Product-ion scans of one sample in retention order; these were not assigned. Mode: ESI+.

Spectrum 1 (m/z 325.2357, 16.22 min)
# +++, > 30 %
325.2362 190.0326 172.0432 146.0273 128.0535 70.0660
# ++, 10–30 %
115.0872
# +, ≤ 10 %
270.7909 183.1498 173.8991 172.8064 139.0355 120.0448 109.1076 90.0378 73.0392

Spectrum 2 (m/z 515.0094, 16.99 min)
# +++, > 30 %
268.9995 186.9960 104.9929
# +, ≤ 10 %
400.9035 393.1816 254.0129 146.9094 125.9051 53.0491 50.9292

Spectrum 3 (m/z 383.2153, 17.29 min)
# +++, > 30 %
301.2118 104.9929
# +, ≤ 10 %
332.1338 329.1480 203.9568 119.8745

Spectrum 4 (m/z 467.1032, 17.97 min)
# +++, > 30 %
467.1038 385.1789
# +, ≤ 10 %
394.8771 251.7721 118.1385 89.1121 57.9965 54.9049

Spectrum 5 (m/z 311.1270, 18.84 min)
# +++, > 30 %
311.1267 142.9390
# ++, 10–30 %
115.0872
# +, ≤ 10 %
259.1981 254.9177 240.0045 212.1401 177.9784 171.9066 157.8122 135.0962 100.8914 78.9210 70.0660

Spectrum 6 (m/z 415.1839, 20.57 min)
# +++, > 30 %
405.1630 387.1523
# ++, 10–30 %
369.1405 351.1277
# +, ≤ 10 %
378.1471 274.9758

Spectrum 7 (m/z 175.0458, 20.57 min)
# +++, > 30 %
119.0195
# ++, 10–30 %
161.0300 137.0299 101.0090
# +, ≤ 10 %
133.0350 98.9760

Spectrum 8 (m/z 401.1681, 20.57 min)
# +++, > 30 %
387.1530
# ++, 10–30 %
391.1826 369.1420
# +, ≤ 10 %
391.1461 373.1371 351.1301 344.0779 274.9755 230.1647 205.7888 198.1019 175.1270 156.8138 133.8733 120.0798

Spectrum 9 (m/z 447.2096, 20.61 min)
# +++, > 30 %
405.1630 387.1522
# ++, 10–30 %
369.1405 274.9756
# +, ≤ 10 %
423.1742 419.1788 351.1289

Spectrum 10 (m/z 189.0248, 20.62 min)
# +++, > 30 %
116.9865 98.9760
# ++, 10–30 %
175.0091 134.9969
# +, ≤ 10 %
175.0458 157.0352 146.9743 133.0354 56.9658

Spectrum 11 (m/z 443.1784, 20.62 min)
# +++, > 30 %
405.1631 387.1519
# ++, 10–30 %
369.1411
# +, ≤ 10 %
423.1726 415.1830 351.1300

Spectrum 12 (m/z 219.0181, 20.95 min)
# +++, > 30 %
205.0125
# ++, 10–30 %
190.9968 187.0019 175.0017 172.9792 162.9593 154.9685 141.0010 140.9527 116.9864 98.9760 95.0499
# +, ≤ 10 %
168.9485 134.9970 126.9383 122.9424

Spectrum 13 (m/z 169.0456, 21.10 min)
# +++, > 30 %
155.0300
# ++, 10–30 %
144.9980 137.0194
# +, ≤ 10 %
136.9540 122.9426 70.0660

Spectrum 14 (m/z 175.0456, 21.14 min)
# +++, > 30 %
150.9693 132.9587 119.0195
# ++, 10–30 %
161.0298 146.9747 137.0299 124.9394 101.0090
# +, ≤ 10 %
161.0103 160.9903 160.9604 142.9500 133.0349 98.9761 90.9485

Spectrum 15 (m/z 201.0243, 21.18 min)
# +++, > 30 %
187.0087 144.9979
# ++, 10–30 %
168.9981
# +, ≤ 10 %
130.9824

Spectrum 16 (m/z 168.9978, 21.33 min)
# +++, > 30 %
155.0298
# ++, 10–30 %
144.9979 137.0193 104.9639 70.0660
# +, ≤ 10 %
154.9651 136.9542 130.9823 122.9426 100.9719

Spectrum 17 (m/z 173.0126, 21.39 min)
# +++, > 30 %
159.0136 130.9823
# ++, 10–30 %
144.9979 116.9667 112.9917 98.9760
# +, ≤ 10 %
156.9978 149.0125 134.9969 131.0020 122.9424 116.9864

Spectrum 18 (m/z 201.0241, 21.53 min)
# +++, > 30 %
187.0086 144.9979
# ++, 10–30 %
168.9981
# +, ≤ 10 %
130.9823

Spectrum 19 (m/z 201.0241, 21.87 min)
# +++, > 30 %
187.0086 144.9979
# ++, 10–30 %
168.9980
# +, ≤ 10 %
130.9823

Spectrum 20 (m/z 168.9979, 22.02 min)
# +++, > 30 %
155.0299 150.9694 132.9587 70.0660
# ++, 10–30 %
144.9978 141.1026 137.0193 100.9722 98.9761
# +, ≤ 10 %
154.9650 141.0664 136.9545 130.9823 118.9826 116.9864 104.9641 100.9803 98.0606

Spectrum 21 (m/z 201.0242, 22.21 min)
# +++, > 30 %
187.0086 144.9978
# ++, 10–30 %
168.9980
# +, ≤ 10 %
130.9823

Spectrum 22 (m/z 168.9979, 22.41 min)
# +++, > 30 %
155.0299 70.0660
# ++, 10–30 %
150.9690 144.9976 137.0193 132.9588 118.9826 104.9640 100.9720 98.9760
# +, ≤ 10 %
154.9650 141.1027 136.9545 130.9822 116.9866 100.9803 98.0607

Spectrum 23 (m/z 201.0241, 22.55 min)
# +++, > 30 %
187.0086 144.9979
# ++, 10–30 %
168.9980
# +, ≤ 10 %
130.9823

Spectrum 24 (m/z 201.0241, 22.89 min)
# +++, > 30 %
187.0086 144.9979
# ++, 10–30 %
168.9980
# +, ≤ 10 %
130.9823

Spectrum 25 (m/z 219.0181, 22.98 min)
# +++, > 30 %
116.9865 98.9760
# ++, 10–30 %
177.0343 177.0079 134.9968
# +, ≤ 10 %
141.0009

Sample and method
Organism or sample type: Yokenella regensburgei
Instrument: Q Exactive
Preparation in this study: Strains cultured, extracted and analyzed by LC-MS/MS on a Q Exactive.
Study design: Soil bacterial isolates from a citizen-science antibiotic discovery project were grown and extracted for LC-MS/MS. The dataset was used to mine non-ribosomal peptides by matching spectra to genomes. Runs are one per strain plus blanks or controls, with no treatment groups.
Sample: strain: BAC068
Dataset: Tiny Earth JGI strains Batch 1
Tags: Tiny Earth, JGI, Antibiotic Discovery
Repository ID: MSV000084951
